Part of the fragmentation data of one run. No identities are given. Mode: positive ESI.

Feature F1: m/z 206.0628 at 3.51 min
strong (>30%): 105.023 122.041 206.063
medium (5-30%): 79.019 85.027 103.009 106.025
weak (<5%): 84.922 102.047 120.916 123.040 145.975 162.019 171.003

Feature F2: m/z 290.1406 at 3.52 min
strong (>30%): 290.143
medium (5-30%): 122.029 223.057 242.142
weak (<5%): 86.055 88.036 110.026 116.024 124.023 145.016 151.938 176.992 214.991 226.971 229.061 251.054 272.126 288.054

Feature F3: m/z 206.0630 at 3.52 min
strong (>30%): 105.022 122.043 206.064
medium (5-30%): 79.020 85.026 103.008 106.027 123.044
weak (<5%): 86.028 97.949 102.045 104.014 104.903 104.996 111.067 114.040 121.914 149.956

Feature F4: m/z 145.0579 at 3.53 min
strong (>30%): 84.921 89.020 145.059
medium (5-30%): 85.004 93.005 97.013 99.127 103.027 103.963 107.024 108.908 121.035 122.905 125.934 127.041 133.954

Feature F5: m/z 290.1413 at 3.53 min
strong (>30%): 290.141
medium (5-30%): 88.038 110.019 116.018 122.028 164.973 169.020 173.000 178.056 184.990 191.968 227.023 242.148 243.139 244.068 245.005 261.991 263.064

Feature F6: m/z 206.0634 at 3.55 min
strong (>30%): 105.023 122.043 206.063
medium (5-30%): 85.026 103.009
weak (<5%): 79.019 102.046 104.042 105.002 106.025 123.024 123.044 148.021 165.002 169.978 187.994

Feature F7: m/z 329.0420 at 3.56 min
strong (>30%): 148.011 208.007 329.043
medium (5-30%): 93.986 148.993 209.009 210.013
weak (<5%): 107.031 118.038 119.020 120.028 152.041 206.064 216.976 244.029 284.041 306.698 317.102

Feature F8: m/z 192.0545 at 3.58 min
strong (>30%): 105.022 122.041 192.054
medium (5-30%): 88.036 106.028
weak (<5%): 79.020 80.996 83.038 103.005 120.021 123.035 132.923 149.874 159.964 165.933 167.881 174.989 180.962

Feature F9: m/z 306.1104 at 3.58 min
strong (>30%): 105.024 134.038 194.029 248.033 304.068 306.113
medium (5-30%): 90.936 96.036 102.011 107.038 161.010 162.034 177.015 190.014 193.994 195.041 249.036 276.085

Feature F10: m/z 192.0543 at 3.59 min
strong (>30%): 105.024 122.043 192.055
medium (5-30%): 83.034 123.044
weak (<5%): 79.020 84.923 101.041 103.011 104.053 106.028 109.974 120.026 138.953 166.052 167.971 176.908 177.972

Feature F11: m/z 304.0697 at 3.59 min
strong (>30%): 248.033 304.071
medium (5-30%): 134.037 134.997 150.989 162.004 162.034 170.987 177.009 179.021 190.011 217.995 219.003 275.043 289.055
weak (<5%): 163.056 208.054 271.006

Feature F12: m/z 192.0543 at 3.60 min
strong (>30%): 105.023 122.044 192.054
medium (5-30%): 83.036 84.043 120.952 122.022 128.005 148.949
weak (<5%): 82.023 103.014 119.032 130.013 134.989 149.877 167.874 171.028 180.957

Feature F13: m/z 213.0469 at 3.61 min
strong (>30%): 122.029 213.048
medium (5-30%): 105.005 151.874
weak (<5%): 86.058 116.947 118.992 122.000 123.047 127.999 131.870 136.015 137.965 151.989 159.020 172.936 184.074 196.982

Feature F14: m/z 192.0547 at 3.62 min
strong (>30%): 105.023 122.042 192.055
medium (5-30%): 106.021
weak (<5%): 82.027 83.039 91.007 104.989 106.996 111.950 120.026 123.047 134.984 138.054 145.035 146.035 150.976

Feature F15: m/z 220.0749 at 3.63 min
strong (>30%): 105.024 122.043 220.076
medium (5-30%): 99.039 106.027
weak (<5%): 79.021 80.024 95.016 103.006 122.008 123.046 129.010 156.899 161.024 190.991 194.910 196.937 201.020

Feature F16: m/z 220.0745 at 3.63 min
strong (>30%): 105.024 122.043 220.074
medium (5-30%): 99.037 123.045
weak (<5%): 77.002 79.021 103.011 104.993 105.065 106.026 116.057 120.030 134.059 136.866 161.028 172.060 214.916

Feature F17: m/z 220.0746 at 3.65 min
strong (>30%): 105.024 122.043 220.074
weak (<5%): 79.021 80.999 99.036 103.013 105.090 106.024 116.054 123.046 151.045 162.006 191.059

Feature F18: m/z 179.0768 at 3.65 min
strong (>30%): 123.039 179.077
medium (5-30%): 105.025 106.025 121.024 122.037 123.017 124.023 145.019 151.055 153.055 165.907
weak (<5%): 124.056

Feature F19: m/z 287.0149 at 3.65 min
strong (>30%): 287.015
medium (5-30%): 91.021 99.995 118.010 127.999 130.006 153.007 167.926 175.977 187.031 194.901 196.937 199.005 228.035 229.030 238.848 242.941 244.987

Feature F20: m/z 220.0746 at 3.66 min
strong (>30%): 105.023 122.042 220.075
medium (5-30%): 99.037
weak (<5%): 79.017 80.910 103.010 105.000 106.029 108.029 123.034 138.008 139.026 155.979 161.031 196.933 201.016 209.947

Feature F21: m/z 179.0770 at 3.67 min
strong (>30%): 122.031 123.038 179.077
medium (5-30%): 105.025 108.017 112.977 121.023 122.106 136.038 151.013
weak (<5%): 135.958

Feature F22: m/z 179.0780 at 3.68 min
strong (>30%): 179.079
medium (5-30%): 105.009 105.025 122.040 123.040 135.036 153.002 166.001 167.154 169.888
weak (<5%): 96.928 98.944 106.026 122.002 131.908

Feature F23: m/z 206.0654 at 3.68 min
strong (>30%): 105.024 122.043 206.065
medium (5-30%): 85.028
weak (<5%): 79.018 84.927 87.032 103.009 106.029 122.836 123.047 138.043 141.960 163.038 168.993 181.873 187.985 200.019

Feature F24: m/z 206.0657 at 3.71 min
strong (>30%): 105.024 122.044 206.066
medium (5-30%): 85.031 123.046
weak (<5%): 79.019 84.046 84.924 102.044 103.009 104.992 106.026 158.177 168.931 177.003 194.006 196.059 199.937

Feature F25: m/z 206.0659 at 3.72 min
strong (>30%): 105.024 122.044 206.065
medium (5-30%): 85.027 106.026
weak (<5%): 79.020 83.024 102.048 103.008 115.952 122.013 123.048 126.976 134.044 163.875 164.915 164.987 181.898

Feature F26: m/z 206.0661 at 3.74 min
strong (>30%): 105.024 122.044 206.066
medium (5-30%): 85.026 103.011 106.027
weak (<5%): 79.021 102.048 104.961 123.042 125.914 132.027 148.840 193.014

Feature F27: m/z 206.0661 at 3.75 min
strong (>30%): 105.024 122.044 206.066
medium (5-30%): 79.022 85.029 106.027
weak (<5%): 84.043 84.923 98.018 123.051 131.976 133.996 136.051 138.968 144.015 158.997 163.046 201.953

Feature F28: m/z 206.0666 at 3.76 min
strong (>30%): 105.025 122.044 206.067
medium (5-30%): 85.027 102.048 106.027
weak (<5%): 77.010 79.021 103.007 113.994 120.932 123.021 123.050 131.026 144.027 145.999 148.995 188.986

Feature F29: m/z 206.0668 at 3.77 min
strong (>30%): 105.025 122.045 206.068
medium (5-30%): 79.020 85.026 106.027 123.048
weak (<5%): 84.927 102.046 103.012 122.017 143.951 145.998 178.027 187.985 196.923

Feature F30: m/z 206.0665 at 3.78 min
strong (>30%): 105.025 122.044 206.066
medium (5-30%): 85.027 106.030
weak (<5%): 79.020 102.049 103.009 107.032 126.986 128.053 149.017 165.046 183.915 186.050 187.992 188.935 204.045

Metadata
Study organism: Escherichia coli
Acquired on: maXis 4G
Study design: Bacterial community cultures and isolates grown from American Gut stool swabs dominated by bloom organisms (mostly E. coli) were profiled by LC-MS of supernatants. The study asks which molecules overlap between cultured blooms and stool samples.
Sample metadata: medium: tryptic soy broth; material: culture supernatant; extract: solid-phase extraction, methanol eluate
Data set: AMG Bloom Attack
Accession: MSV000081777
